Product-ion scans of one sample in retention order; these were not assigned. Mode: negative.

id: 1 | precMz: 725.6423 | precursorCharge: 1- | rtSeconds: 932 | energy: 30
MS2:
210.8795 1.00
210.8692 0.18
694.8085 0.10
153.0589 0.09
305.0014 0.09
261.2813 0.08
93.1013 0.08
258.1420 0.08
$$$$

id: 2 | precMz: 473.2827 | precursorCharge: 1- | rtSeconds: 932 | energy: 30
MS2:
473.2823 1.00
210.8451 0.10
161.0837 0.09
341.7715 0.09
288.0746 0.09
233.8094 0.08
131.1132 0.08
137.8814 0.08
215.0980 0.07
59.9307 0.07
272.8134 0.07
97.9853 0.07
210.8902 0.07
70.0871 0.06
$$$$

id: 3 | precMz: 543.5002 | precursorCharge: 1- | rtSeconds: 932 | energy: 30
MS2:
210.8220 1.00
210.8098 0.23
302.6078 0.17
122.7468 0.10
221.5554 0.09
50.0932 0.09
194.7052 0.09
310.5711 0.09
54.3932 0.09
92.2466 0.08
52.2786 0.08
112.4160 0.08
51.5061 0.08
106.1991 0.08
$$$$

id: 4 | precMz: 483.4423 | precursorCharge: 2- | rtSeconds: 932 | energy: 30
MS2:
483.4413 1.00
211.0104 0.21
210.9975 0.15
302.6017 0.10
467.3921 0.07
161.6550 0.04
928.2618 0.04
91.0209 0.04
539.5456 0.04
210.9892 0.04
278.0961 0.04
320.1264 0.03
88.7247 0.03
113.1968 0.03
$$$$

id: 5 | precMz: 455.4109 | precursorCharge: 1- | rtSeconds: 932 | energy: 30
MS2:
455.4108 1.00
75.0870 0.09
75.0078 0.08
382.9176 0.07
234.0231 0.07
311.9629 0.07
332.9789 0.07
315.3719 0.06
282.0467 0.06
183.7915 0.06
$$$$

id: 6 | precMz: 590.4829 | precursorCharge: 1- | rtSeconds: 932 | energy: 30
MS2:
61.9872 1.00
460.9177 0.69
244.2776 0.64
197.8167 0.61
209.1823 0.56
52.0215 0.55
90.8688 0.50
$$$$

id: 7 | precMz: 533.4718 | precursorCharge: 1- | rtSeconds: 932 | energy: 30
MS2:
61.9872 1.00
308.0683 0.98
300.0370 0.97
334.0902 0.90
77.0427 0.90
153.0048 0.88
242.2907 0.86
182.9560 0.82
$$$$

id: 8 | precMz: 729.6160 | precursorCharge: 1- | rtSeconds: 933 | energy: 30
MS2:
279.9755 1.00
411.3045 0.97
722.9008 0.94
622.7411 0.88
695.3749 0.86
257.7467 0.82
200.2191 0.78
$$$$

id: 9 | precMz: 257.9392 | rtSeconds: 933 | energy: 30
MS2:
257.9390 1.00
128.0091 0.24
171.9556 0.05
145.9406 0.04
181.8557 0.02
238.7786 0.02
158.8375 0.01
$$$$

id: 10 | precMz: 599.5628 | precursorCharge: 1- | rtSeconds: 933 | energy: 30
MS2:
364.6674 1.00
496.0038 0.92
579.3062 0.91
234.0680 0.86
394.9307 0.82
410.0662 0.79
146.8826 0.75
82.9254 0.74
93.0498 0.73
52.9291 0.71
246.0585 0.69
87.0382 0.69
$$$$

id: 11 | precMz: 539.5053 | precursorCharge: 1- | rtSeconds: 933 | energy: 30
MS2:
539.5024 1.00
523.4550 0.48
91.0212 0.29
86.9765 0.26
88.9239 0.23
121.0117 0.23
374.8588 0.22
$$$$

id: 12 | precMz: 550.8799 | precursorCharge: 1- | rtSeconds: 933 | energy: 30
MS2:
59.0129 1.00
375.4231 0.82
412.4419 0.76
353.3118 0.76
300.9882 0.74
239.9538 0.74
196.2387 0.71
164.9293 0.67
58.9202 0.65
106.9611 0.63
$$$$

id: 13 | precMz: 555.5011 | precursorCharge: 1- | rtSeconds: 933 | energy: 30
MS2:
555.4980 1.00
93.0166 0.55
535.4921 0.18
132.8659 0.09
68.9844 0.08
405.2980 0.08
351.3274 0.08
145.0123 0.07
298.7834 0.07
56.9747 0.07
69.0603 0.07
158.1500 0.07
136.1658 0.07
66.0309 0.07
$$$$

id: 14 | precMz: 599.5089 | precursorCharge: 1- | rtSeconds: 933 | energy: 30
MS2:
91.0211 1.00
466.1436 0.66
71.9862 0.66
570.1025 0.63
449.5139 0.59
174.8661 0.58
$$$$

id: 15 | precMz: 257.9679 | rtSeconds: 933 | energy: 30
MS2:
128.0092 1.00
171.9555 0.19
145.9411 0.15
168.9560 0.09
163.9757 0.07
78.0535 0.06
91.0550 0.06
$$$$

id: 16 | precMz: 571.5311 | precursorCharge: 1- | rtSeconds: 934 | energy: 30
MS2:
91.0212 1.00
323.1738 0.99
484.9736 0.98
84.9141 0.86
289.6977 0.85
436.5304 0.85
367.1376 0.84
249.8534 0.81
184.0473 0.81
52.0587 0.78
$$$$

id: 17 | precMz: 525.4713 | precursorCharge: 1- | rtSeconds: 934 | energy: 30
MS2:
509.4399 1.00
91.0210 0.60
59.0127 0.18
56.0850 0.13
285.0592 0.12
73.0663 0.11
67.0829 0.11
362.2062 0.10
200.8470 0.09
$$$$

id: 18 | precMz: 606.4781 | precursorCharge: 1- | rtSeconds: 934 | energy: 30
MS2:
198.9506 1.00
400.1798 0.98
296.3225 0.92
128.0095 0.91
451.2997 0.91
565.2415 0.91
61.9873 0.90
210.2478 0.89
377.0898 0.89
386.4634 0.85
284.3363 0.84
358.9789 0.83
295.6883 0.83
76.9579 0.78
$$$$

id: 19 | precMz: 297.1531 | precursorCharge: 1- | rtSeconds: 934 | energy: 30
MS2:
297.1529 1.00
281.0157 0.04
264.9848 0.02
149.0085 0.02
232.9244 0.02
160.9749 0.01
123.0631 0.01
76.0085 0.01
104.9535 0.01
55.9822 0.01
55.9191 0.01
$$$$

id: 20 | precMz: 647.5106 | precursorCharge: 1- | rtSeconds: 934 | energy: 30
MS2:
150.9878 1.00
249.8179 0.86
548.3605 0.74
538.0106 0.73
457.5279 0.73
442.4345 0.70
223.7513 0.69
91.0934 0.64
$$$$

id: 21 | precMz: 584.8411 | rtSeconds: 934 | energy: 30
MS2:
93.0165 1.00
561.6354 0.96
115.9199 0.82
559.1788 0.78
$$$$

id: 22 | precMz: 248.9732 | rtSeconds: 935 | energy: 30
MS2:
248.9731 1.00
112.9846 0.02
$$$$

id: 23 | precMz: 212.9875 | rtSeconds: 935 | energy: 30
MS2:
128.0092 1.00
168.9885 0.35
118.9231 0.34
112.9846 0.11
166.9929 0.06
93.0337 0.05
200.2229 0.05
104.9571 0.04
61.9872 0.04
169.1227 0.04
94.0022 0.03
$$$$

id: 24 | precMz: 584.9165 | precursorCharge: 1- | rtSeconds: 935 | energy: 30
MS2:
93.0166 1.00
337.2511 0.60
519.4526 0.51
233.1015 0.47
197.0810 0.47
458.6538 0.46
285.0062 0.45
111.9973 0.44
204.8103 0.43
105.8667 0.40
59.0288 0.37
$$$$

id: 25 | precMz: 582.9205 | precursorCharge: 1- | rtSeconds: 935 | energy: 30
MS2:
91.0210 1.00
115.9200 0.72
93.0173 0.65
558.6191 0.65
283.9247 0.57
205.2472 0.57
219.9149 0.54
51.9816 0.49
131.1684 0.49
105.0691 0.45
$$$$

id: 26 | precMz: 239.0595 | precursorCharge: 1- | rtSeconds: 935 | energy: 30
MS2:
223.0280 1.00
91.0210 0.05
210.8174 0.04
$$$$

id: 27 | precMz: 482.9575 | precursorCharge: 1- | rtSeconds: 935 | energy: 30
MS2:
59.0128 1.00
452.4563 0.36
91.0209 0.30
467.3940 0.22
469.7379 0.16
456.9992 0.16
344.8143 0.16
60.0161 0.16
363.2560 0.15
417.1739 0.15
262.7333 0.14
426.6628 0.14
383.1160 0.14
86.8819 0.14
$$$$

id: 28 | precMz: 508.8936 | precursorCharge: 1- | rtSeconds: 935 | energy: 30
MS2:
59.0127 1.00
479.4836 0.40
313.9818 0.10
62.9918 0.10
248.1172 0.09
419.9642 0.09
185.8849 0.09
231.9412 0.09
131.9427 0.09
137.9111 0.09
64.0943 0.08
$$$$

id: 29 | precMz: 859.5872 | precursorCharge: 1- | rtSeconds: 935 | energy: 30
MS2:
211.1566 1.00
115.9198 0.83
158.9747 0.75
100.9326 0.69
284.3569 0.11
789.3215 0.11
497.1723 0.10
448.1855 0.10
632.2545 0.10
437.4704 0.10
190.9033 0.09
179.8192 0.09
222.0626 0.09
$$$$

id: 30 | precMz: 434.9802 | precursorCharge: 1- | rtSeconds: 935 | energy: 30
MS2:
211.1482 1.00
76.0720 0.92
211.1561 0.91
236.7560 0.86
160.0647 0.79
71.0984 0.78
213.9565 0.75
79.0486 0.75
$$$$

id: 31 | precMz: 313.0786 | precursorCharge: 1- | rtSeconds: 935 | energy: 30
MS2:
91.0210 1.00
212.1504 0.11
74.9895 0.06
297.0474 0.04
93.0003 0.03
212.1384 0.03
$$$$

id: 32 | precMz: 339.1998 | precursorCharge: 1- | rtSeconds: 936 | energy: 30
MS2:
339.1998 1.00
210.3624 0.20
210.3751 0.13
210.3548 0.06
302.5899 0.05
302.6100 0.04
132.8580 0.02
91.7365 0.02
113.6761 0.02
176.3324 0.02
64.0342 0.02
218.7207 0.02
333.5136 0.02
149.6046 0.02
$$$$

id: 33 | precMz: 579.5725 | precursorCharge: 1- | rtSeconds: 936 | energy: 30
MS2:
211.1998 1.00
579.5718 0.36
59.0127 0.22
190.1181 0.11
549.5582 0.10
444.6531 0.10
241.1392 0.09
416.2821 0.09
73.9836 0.09
176.0464 0.09
336.9065 0.08
397.4673 0.08
77.0995 0.08
64.0651 0.08
$$$$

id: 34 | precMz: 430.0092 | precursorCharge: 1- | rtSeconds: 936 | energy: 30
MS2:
128.0092 1.00
254.1268 0.12
279.0099 0.12
51.0539 0.11
153.9368 0.11
246.9244 0.10
57.8953 0.10
64.8885 0.09
64.8905 0.09
52.0580 0.09
$$$$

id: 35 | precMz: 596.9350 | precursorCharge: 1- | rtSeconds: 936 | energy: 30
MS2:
349.1178 1.00
403.0162 1.00
306.9016 0.98
136.9072 0.94
310.8394 0.84
140.0228 0.83
204.9460 0.82
204.1905 0.82
517.8715 0.81
165.1950 0.81
302.1976 0.79
50.0704 0.79
51.9378 0.76
$$$$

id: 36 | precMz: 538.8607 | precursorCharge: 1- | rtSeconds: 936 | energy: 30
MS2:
59.0128 1.00
91.0209 0.33
523.4529 0.25
508.5192 0.23
489.4471 0.21
455.1342 0.21
405.2191 0.21
194.7663 0.21
57.9938 0.20
514.3868 0.19
288.2914 0.19
94.1130 0.19
381.7670 0.19
105.9943 0.17
$$$$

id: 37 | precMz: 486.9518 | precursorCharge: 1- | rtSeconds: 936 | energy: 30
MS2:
281.8703 1.00
213.1222 0.87
412.1511 0.87
300.8763 0.82
223.0555 0.82
$$$$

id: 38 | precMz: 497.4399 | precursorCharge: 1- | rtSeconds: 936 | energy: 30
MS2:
481.4088 1.00
91.0210 0.54
467.4734 0.19
59.0128 0.18
233.2814 0.15
394.4273 0.14
111.9531 0.13
93.0000 0.13
72.9919 0.12
$$$$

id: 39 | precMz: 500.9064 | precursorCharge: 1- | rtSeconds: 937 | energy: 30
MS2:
210.9739 1.00
210.9869 0.55
93.0167 0.16
499.3095 0.14
485.3228 0.14
483.3884 0.14
66.9865 0.14
413.0548 0.14
59.0756 0.13
390.7232 0.13
$$$$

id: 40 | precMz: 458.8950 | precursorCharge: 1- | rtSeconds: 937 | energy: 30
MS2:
210.2530 1.00
210.2656 0.62
344.8765 0.14
196.9349 0.11
421.9006 0.11
89.0190 0.11
58.0124 0.11
317.0096 0.11
249.2907 0.10
148.1762 0.10
376.6883 0.10
134.8313 0.10
62.0019 0.10
132.1081 0.10
$$$$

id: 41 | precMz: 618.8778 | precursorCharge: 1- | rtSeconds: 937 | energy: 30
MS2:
210.9951 1.00
211.0058 0.16
158.9749 0.12
61.9873 0.11
345.9398 0.10
349.6864 0.10
421.0154 0.10
576.5223 0.10
498.7200 0.10
115.9197 0.10
320.7895 0.09
363.2607 0.09
70.9958 0.09
82.0068 0.08
$$$$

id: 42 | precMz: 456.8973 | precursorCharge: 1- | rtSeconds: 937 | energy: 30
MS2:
210.2576 1.00
93.0166 0.15
307.9546 0.15
375.0816 0.14
100.9477 0.14
55.0506 0.12
$$$$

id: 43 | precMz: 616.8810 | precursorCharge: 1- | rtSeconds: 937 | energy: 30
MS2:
210.2421 1.00
210.2693 0.90
128.9209 0.85
210.2348 0.78
288.7155 0.73
173.0583 0.70
210.2139 0.68
387.2644 0.68
215.0859 0.67
331.0775 0.67
162.0864 0.65
$$$$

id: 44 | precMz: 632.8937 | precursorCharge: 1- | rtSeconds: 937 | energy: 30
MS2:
101.9830 1.00
364.1049 0.98
417.1137 0.92
537.9548 0.86
352.0986 0.83
50.9700 0.79
$$$$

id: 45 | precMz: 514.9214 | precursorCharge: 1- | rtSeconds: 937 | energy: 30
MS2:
120.1001 1.00
126.9270 0.90
127.1565 0.84
437.9227 0.82
465.7001 0.78
170.8241 0.77
316.3898 0.77
270.2932 0.76
143.8315 0.75
$$$$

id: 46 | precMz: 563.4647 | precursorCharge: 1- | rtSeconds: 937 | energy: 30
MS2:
210.2377 1.00
210.2258 0.16
495.4779 0.14
332.1011 0.07
506.9064 0.07
465.0690 0.07
386.4226 0.06
163.8829 0.06
263.8431 0.06
259.2746 0.05
$$$$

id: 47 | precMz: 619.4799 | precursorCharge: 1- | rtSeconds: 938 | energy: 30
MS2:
304.2242 1.00
548.7249 0.97
117.0217 0.96
75.9897 0.93
142.9267 0.92
$$$$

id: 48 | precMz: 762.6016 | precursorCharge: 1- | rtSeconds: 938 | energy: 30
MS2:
61.9873 1.00
456.9234 0.06
307.7335 0.06
126.9552 0.05
71.8917 0.05
291.0384 0.05
327.8584 0.05
272.1369 0.05
347.0296 0.05
$$$$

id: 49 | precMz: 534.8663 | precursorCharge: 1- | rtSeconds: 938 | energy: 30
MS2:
167.8472 1.00
362.2812 1.00
214.2710 0.95
128.9699 0.92
244.7803 0.92
91.0206 0.91
321.2080 0.89
272.2783 0.89
319.3158 0.88
349.3975 0.84
$$$$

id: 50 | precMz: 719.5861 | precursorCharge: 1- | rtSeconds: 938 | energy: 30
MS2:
530.3230 1.00
662.2144 0.96
150.9422 0.92
70.9537 0.69
$$$$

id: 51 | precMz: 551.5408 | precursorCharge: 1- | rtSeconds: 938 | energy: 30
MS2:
551.5412 1.00
59.0127 1.00
521.5305 0.37
507.5166 0.21
435.9376 0.15
240.8418 0.13
249.3071 0.13
51.0523 0.12
215.9950 0.12
66.9532 0.11
$$$$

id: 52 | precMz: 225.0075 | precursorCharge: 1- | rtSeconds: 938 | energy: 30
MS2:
225.0074 1.00
208.9759 0.26
204.8651 0.04
59.0368 0.04
122.9063 0.04
$$$$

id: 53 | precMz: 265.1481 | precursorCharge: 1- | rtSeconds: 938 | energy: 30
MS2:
265.1479 1.00
96.9590 0.11
112.9845 0.08
223.2653 0.03
164.0993 0.03
170.0002 0.03
$$$$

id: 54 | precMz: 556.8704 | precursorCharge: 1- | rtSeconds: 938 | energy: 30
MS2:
93.0166 1.00
422.3892 0.47
214.1578 0.45
436.0610 0.43
109.0856 0.43
$$$$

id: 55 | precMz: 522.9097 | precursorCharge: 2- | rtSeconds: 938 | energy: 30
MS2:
214.5800 1.00
493.4986 0.97
479.4838 0.68
302.6002 0.53
210.5944 0.49
455.4109 0.37
214.5699 0.32
212.6155 0.29
152.4133 0.28
210.5683 0.27
572.6129 0.27
117.6266 0.26
146.4646 0.26
467.9214 0.26
$$$$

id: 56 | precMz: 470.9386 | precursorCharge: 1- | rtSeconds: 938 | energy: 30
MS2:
210.9151 1.00
93.0165 0.15
379.3586 0.12
100.9668 0.09
165.1378 0.09
105.0394 0.08
297.8977 0.08
64.0739 0.07
$$$$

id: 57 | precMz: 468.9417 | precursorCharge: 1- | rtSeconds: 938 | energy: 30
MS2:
210.7971 1.00
59.0127 0.23
453.3749 0.12
424.4254 0.11
438.4396 0.09
182.8229 0.08
85.9603 0.07
$$$$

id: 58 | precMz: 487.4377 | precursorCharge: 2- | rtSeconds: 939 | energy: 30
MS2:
210.5438 1.00
302.5934 0.19
210.5318 0.14
854.0129 0.09
699.8045 0.08
423.2406 0.08
110.6849 0.08
194.7102 0.08
932.5950 0.07
238.2951 0.07
863.4884 0.07
304.5939 0.07
118.9270 0.07
216.0306 0.07
$$$$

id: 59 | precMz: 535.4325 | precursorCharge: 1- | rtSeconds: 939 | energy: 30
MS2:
467.4466 1.00
59.0128 0.57
225.2385 0.37
147.1418 0.36
$$$$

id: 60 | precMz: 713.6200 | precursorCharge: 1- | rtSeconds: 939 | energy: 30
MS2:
308.1360 1.00
497.7338 0.98
315.9534 0.98
131.1599 0.95
320.3542 0.94
148.1114 0.93
290.7242 0.92
237.8430 0.91
302.0589 0.89
54.0476 0.88
243.1698 0.86
435.2937 0.85
250.8503 0.83
50.8978 0.81
$$$$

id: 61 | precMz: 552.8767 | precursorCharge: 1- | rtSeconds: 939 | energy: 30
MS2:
91.0210 1.00
59.0128 0.88
161.0835 0.61
281.9293 0.55
61.9724 0.55
336.0765 0.53
308.7404 0.52
330.1560 0.52
74.9824 0.51
121.9319 0.49
$$$$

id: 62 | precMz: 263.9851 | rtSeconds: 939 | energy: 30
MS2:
128.0092 1.00
152.9783 0.06
195.9846 0.04
161.8495 0.04
63.9669 0.03
199.9027 0.03
134.8978 0.03
88.8815 0.03
121.0549 0.03
91.1273 0.03
107.0804 0.03
$$$$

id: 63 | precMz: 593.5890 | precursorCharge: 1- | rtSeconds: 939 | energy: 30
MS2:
59.0127 1.00
91.0209 0.45
593.5901 0.41
563.5763 0.29
296.7438 0.27
481.2463 0.23
502.8209 0.22
395.8144 0.22
199.1724 0.21
415.2313 0.21
134.1131 0.20
51.9219 0.19
$$$$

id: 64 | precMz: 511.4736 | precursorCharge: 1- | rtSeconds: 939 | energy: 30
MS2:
511.4737 1.00
495.4247 0.19
91.0212 0.16
244.0289 0.12
362.6778 0.10
59.0127 0.10
263.0073 0.10
218.1425 0.10
91.0966 0.10
224.2402 0.09
63.0888 0.09
160.9420 0.09
97.1229 0.08
$$$$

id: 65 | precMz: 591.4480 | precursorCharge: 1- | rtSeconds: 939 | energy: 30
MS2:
203.9383 1.00
570.3307 0.94
522.4767 0.84
577.7811 0.79
315.9973 0.78
310.0083 0.71
197.7805 0.69
177.0930 0.66
$$$$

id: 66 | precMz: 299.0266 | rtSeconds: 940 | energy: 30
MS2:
299.0266 1.00
282.9949 0.74
212.7660 0.12
63.9315 0.11
141.1591 0.11
189.2137 0.10
$$$$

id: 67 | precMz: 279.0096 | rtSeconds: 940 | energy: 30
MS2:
128.0092 1.00
232.9242 0.07
72.9405 0.03
76.0507 0.03
257.0282 0.03
161.9008 0.03
$$$$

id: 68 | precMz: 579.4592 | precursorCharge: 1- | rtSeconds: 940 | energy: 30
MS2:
59.0128 1.00
549.5621 0.34
304.1336 0.26
91.0210 0.23
351.1196 0.21
410.7451 0.21
106.0779 0.20
$$$$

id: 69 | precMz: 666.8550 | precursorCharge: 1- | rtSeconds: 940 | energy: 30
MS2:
115.9196 1.00
158.9749 0.57
100.9327 0.54
507.1537 0.33
465.9928 0.33
112.0261 0.29
235.2172 0.29
141.0249 0.29
178.9599 0.29
220.8556 0.28
$$$$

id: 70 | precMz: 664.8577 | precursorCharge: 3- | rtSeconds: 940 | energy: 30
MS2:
214.5761 1.00
158.9745 0.97
214.5883 0.69
302.6025 0.68
317.3103 0.36
290.7669 0.35
638.1264 0.35
697.6865 0.35
1219.6095 0.34
1368.2273 0.33
549.5735 0.32
236.9100 0.28
$$$$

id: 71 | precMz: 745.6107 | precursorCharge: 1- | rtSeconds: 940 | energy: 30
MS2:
95.9015 1.00
128.0093 0.98
200.1248 0.96
471.2078 0.89
61.9873 0.85
$$$$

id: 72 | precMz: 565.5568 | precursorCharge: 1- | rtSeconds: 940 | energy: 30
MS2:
59.0127 1.00
565.5578 0.75
535.5471 0.31
91.0209 0.25
102.9338 0.15
187.0590 0.13
270.8954 0.13
200.0033 0.12
394.3930 0.12
$$$$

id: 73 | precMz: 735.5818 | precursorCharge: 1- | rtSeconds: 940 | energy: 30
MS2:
212.2511 1.00
302.5933 0.24
278.2380 0.16
78.5279 0.15
127.2494 0.14
316.6501 0.14
412.9066 0.14
381.6414 0.13
77.4320 0.13
107.4682 0.12
51.5979 0.11
57.3107 0.11
68.5011 0.11
71.1328 0.11
$$$$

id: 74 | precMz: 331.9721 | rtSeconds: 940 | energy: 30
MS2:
210.7596 1.00
128.0091 0.51
217.9795 0.16
59.0612 0.07
63.0629 0.07
118.1567 0.06
104.0428 0.06
$$$$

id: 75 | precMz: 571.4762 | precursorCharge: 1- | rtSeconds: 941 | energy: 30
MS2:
559.2766 1.00
195.7908 0.99
522.3569 0.93
50.9303 0.92
259.8694 0.81
224.9576 0.78
207.9261 0.77
94.0932 0.77
133.0717 0.74
$$$$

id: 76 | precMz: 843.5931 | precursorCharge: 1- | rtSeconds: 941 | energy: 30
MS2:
115.9196 1.00
211.7827 0.98
100.9326 0.83
158.9745 0.74
211.7952 0.58
168.0424 0.31
248.7342 0.21
332.3383 0.20
501.1116 0.20
663.6946 0.19
783.6379 0.19
540.0661 0.18
64.0774 0.17
171.8668 0.17
$$$$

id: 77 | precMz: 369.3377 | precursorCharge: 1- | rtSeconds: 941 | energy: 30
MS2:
369.3370 1.00
59.0128 0.88
128.0093 0.65
211.7891 0.52
211.7666 0.32
206.9845 0.25
147.9344 0.24
71.0099 0.23
358.3113 0.22
319.0749 0.22
81.0677 0.22
$$$$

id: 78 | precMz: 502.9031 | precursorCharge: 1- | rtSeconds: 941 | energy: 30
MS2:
290.3255 1.00
490.7204 0.90
252.8355 0.88
444.0322 0.85
422.0369 0.84
57.0539 0.75
$$$$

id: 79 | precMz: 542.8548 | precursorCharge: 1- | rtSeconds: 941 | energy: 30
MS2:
211.2565 1.00
211.2695 0.47
93.0166 0.17
299.8534 0.15
390.4097 0.14
63.0431 0.13
242.7492 0.12
$$$$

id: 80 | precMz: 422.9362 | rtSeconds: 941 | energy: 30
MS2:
210.2474 1.00
210.2344 0.85
128.9471 0.12
310.3391 0.11
286.7757 0.11
87.0082 0.10
54.0415 0.09
$$$$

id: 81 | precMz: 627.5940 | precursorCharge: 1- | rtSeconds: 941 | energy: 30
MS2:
210.2261 1.00
210.2474 0.35
210.2677 0.27
210.2042 0.26
437.4575 0.26
115.1065 0.25
385.1733 0.24
270.7189 0.24
474.9632 0.23
453.2606 0.22
395.2340 0.22
80.0432 0.21
109.0817 0.20
58.0798 0.19
$$$$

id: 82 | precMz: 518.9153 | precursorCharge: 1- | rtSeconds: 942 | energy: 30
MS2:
90.9182 1.00
380.0364 0.92
228.9181 0.89
74.9985 0.78
84.9690 0.77
143.1027 0.76
254.7143 0.75
123.1303 0.75
$$$$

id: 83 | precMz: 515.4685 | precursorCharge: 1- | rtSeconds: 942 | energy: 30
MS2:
153.1142 1.00
107.9402 0.99
381.6546 0.92
275.0822 0.90
60.0801 0.84
314.9269 0.83
$$$$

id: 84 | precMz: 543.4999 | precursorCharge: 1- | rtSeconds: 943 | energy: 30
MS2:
210.8245 1.00
210.8120 0.39
330.0894 0.13
305.9671 0.11
59.8891 0.10
170.9677 0.10
91.0214 0.09
51.9099 0.09
$$$$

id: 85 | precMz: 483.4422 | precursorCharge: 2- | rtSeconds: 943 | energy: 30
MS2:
483.4415 1.00
210.6822 0.37
302.6056 0.10
91.0209 0.05
467.3931 0.04
223.6873 0.03
75.0076 0.03
204.7016 0.03
205.3665 0.03
535.5225 0.03
261.1770 0.03
81.6093 0.03
103.2936 0.03
162.3127 0.03
$$$$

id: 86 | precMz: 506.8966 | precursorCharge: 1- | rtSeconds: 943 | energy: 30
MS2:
211.0109 1.00
210.9984 0.41
210.9907 0.14
339.7052 0.13
396.0346 0.13
460.1289 0.12
411.6984 0.12
109.8657 0.11
271.7252 0.11
$$$$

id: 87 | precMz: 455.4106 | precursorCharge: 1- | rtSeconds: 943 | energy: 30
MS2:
455.4105 1.00
72.9919 0.07
85.0284 0.06
206.1623 0.06
97.8931 0.05
317.9764 0.05
146.9760 0.05
102.8970 0.05
$$$$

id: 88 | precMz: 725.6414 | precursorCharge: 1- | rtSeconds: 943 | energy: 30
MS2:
216.1011 1.00
56.0526 0.97
519.9576 0.94
493.9876 0.94
573.0469 0.90
103.8876 0.87
127.8941 0.85
119.0309 0.81
116.0572 0.79
54.9021 0.75
$$$$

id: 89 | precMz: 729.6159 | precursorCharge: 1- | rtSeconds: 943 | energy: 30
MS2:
344.7845 1.00
406.2273 0.96
468.0816 0.96
355.7802 0.95
266.3055 0.95
79.0828 0.92
289.1553 0.90
179.0639 0.89
$$$$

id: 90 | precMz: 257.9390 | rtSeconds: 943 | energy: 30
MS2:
257.9390 1.00
128.0091 0.24
171.9557 0.05
101.9508 0.02
164.8536 0.01
79.9114 0.01
$$$$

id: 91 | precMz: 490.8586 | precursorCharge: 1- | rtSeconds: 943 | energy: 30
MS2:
220.9352 1.00
212.9892 0.93
267.0290 0.77
212.8000 0.77
102.9244 0.76
130.0196 0.71
147.9673 0.70
$$$$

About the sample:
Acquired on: Thermo Q Exactive HF-X Orbitrap
Preparation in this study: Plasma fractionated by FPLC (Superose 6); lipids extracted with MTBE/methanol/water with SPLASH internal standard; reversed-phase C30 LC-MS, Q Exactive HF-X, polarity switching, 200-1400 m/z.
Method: reversed phase C30, polarity switching
Run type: pooled QC
Sample: material: Blood (plasma); sample source: Plasma VLDL Fraction; sec fraction: QC Pool
Project: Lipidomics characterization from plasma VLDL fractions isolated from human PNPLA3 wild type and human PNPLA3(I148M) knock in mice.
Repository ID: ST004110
